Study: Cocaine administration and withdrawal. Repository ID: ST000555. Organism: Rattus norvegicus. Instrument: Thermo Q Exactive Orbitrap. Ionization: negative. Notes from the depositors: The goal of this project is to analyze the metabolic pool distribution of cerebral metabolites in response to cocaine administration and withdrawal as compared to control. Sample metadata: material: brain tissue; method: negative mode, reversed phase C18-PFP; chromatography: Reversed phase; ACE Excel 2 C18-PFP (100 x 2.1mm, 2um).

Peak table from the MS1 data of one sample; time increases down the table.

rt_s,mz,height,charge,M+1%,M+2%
48,256.2,2.9e4,-,-,-
48,335.2,2.4e4,-,-,-
48,756.2,2.1e4,-,-,-
48,485.1,1.9e4,1,24,-
48,844.9,1.8e4,1,24,-
48,839.2,1.5e4,-,-,-
48,221.1,1.4e4,-,-,-
48,563.0,7.5e3,-,-,-
48,486.0,6.1e3,-,-,-
48,564.3,6.0e3,-,-,-
48,760.2,5.2e3,-,-,-
49,181.1,7.7e3,-,-,-
49,714.3,4.9e3,-,-,-
49,892.8,1.3e4,-,-,-
49,194.1,7.6e3,-,-,-
49,85.0,6.6e3,-,-,-
49,201.1,6.5e3,-,-,-
49,705.1,5.6e3,-,-,-
49,132.1,5.3e3,-,-,-
49,239.2,1.3e4,-,-,-
49,321.1,9.2e3,-,-,-
49,700.2,8.2e3,-,-,-
49,297.1,7.1e3,-,-,-
50,292.1,1.4e4,-,-,-
50,325.2,9.0e3,1,30,-
50,238.1,6.4e3,-,-,-
50,288.2,5.8e3,-,-,-
50,236.1,9.3e3,-,-,-
50,647.0,9.3e3,-,-,-
50,215.2,7.5e3,-,-,-
51,206.1,1.3e4,1,24,-
51,970.2,1.2e4,1,49,-
51,125.0,5.8e3,-,-,-
51,359.1,2.5e4,1,17,9
51,763.2,1.9e4,-,-,-
51,782.0,1.2e4,-,-,-
51,605.1,1.0e4,-,-,-
51,820.1,9.0e3,1,50,18
51,276.1,6.8e3,-,-,-
51,768.2,6.6e3,1,36,22
51,845.2,6.1e3,-,-,-
51,840.2,5.1e3,-,-,-
52,711.0,1.3e4,1,31,-
52,587.1,7.7e3,-,-,-
52,545.2,6.4e3,-,-,-
52,235.1,3.3e4,-,-,-
52,455.9,1.4e4,-,-,-
52,245.1,5.3e3,-,-,-
53,386.9,2.7e4,1,20,-
53,262.1,1.8e4,1,13,-
53,414.0,1.6e4,-,-,-
53,302.9,1.1e4,-,-,-
53,838.2,1.1e4,-,-,-
53,249.1,5.6e3,-,-,-
53,172.1,3.1e4,-,-,-
53,228.1,8.1e3,-,-,-
53,797.9,8.0e3,1,47,18
53,567.1,5.7e3,-,-,-
54,233.1,5.3e3,-,-,-
54,287.3,5.1e3,-,-,-
54,318.1,8.9e3,1,19,17
54,831.1,8.3e3,1,31,-
54,461.2,7.2e3,1,32,-
54,230.2,5.2e3,-,-,-
55,587.1,6.7e3,-,-,-
55,545.4,6.0e3,-,-,-
55,647.1,8.5e3,1,27,-
55,222.1,6.3e3,-,-,-
55,333.2,5.9e3,1,32,-
55,346.2,5.5e3,-,-,-
56,190.1,1.1e4,-,-,-
56,764.2,5.5e3,1,50,-
56,867.1,2.6e4,1,38,13
56,265.2,9.9e3,1,20,17
56,196.0,7.6e3,-,-,-
56,352.1,6.9e3,-,-,-
57,949.1,1.2e4,1,30,-
57,357.1,1.1e4,-,-,-
57,205.0,8.9e3,-,-,-
57,160.0,8.8e3,-,-,-
57,971.2,8.6e3,1,48,25
57,200.2,6.7e3,-,-,-
57,288.2,6.6e3,-,-,-
57,381.0,5.7e3,-,-,-
58,611.0,1.1e4,1,23,-
58,187.1,1.0e4,1,22,-
58,372.1,3.3e4,1,20,4
58,245.2,1.4e4,1,16,9
58,226.1,1.1e4,-,-,-
58,549.0,6.6e3,1,20,-
59,193.1,1.5e4,-,-,-
59,487.1,7.0e3,-,-,-
59,243.1,3.4e4,1,12,-
59,413.1,2.0e4,1,26,-
59,873.0,7.5e3,1,54,20
60,872.7,6.8e3,1,60,-
60,192.0,7.2e3,-,-,-
60,865.0,5.6e3,1,39,-
61,249.1,5.8e3,-,-,-
61,349.2,3.3e4,1,22,-
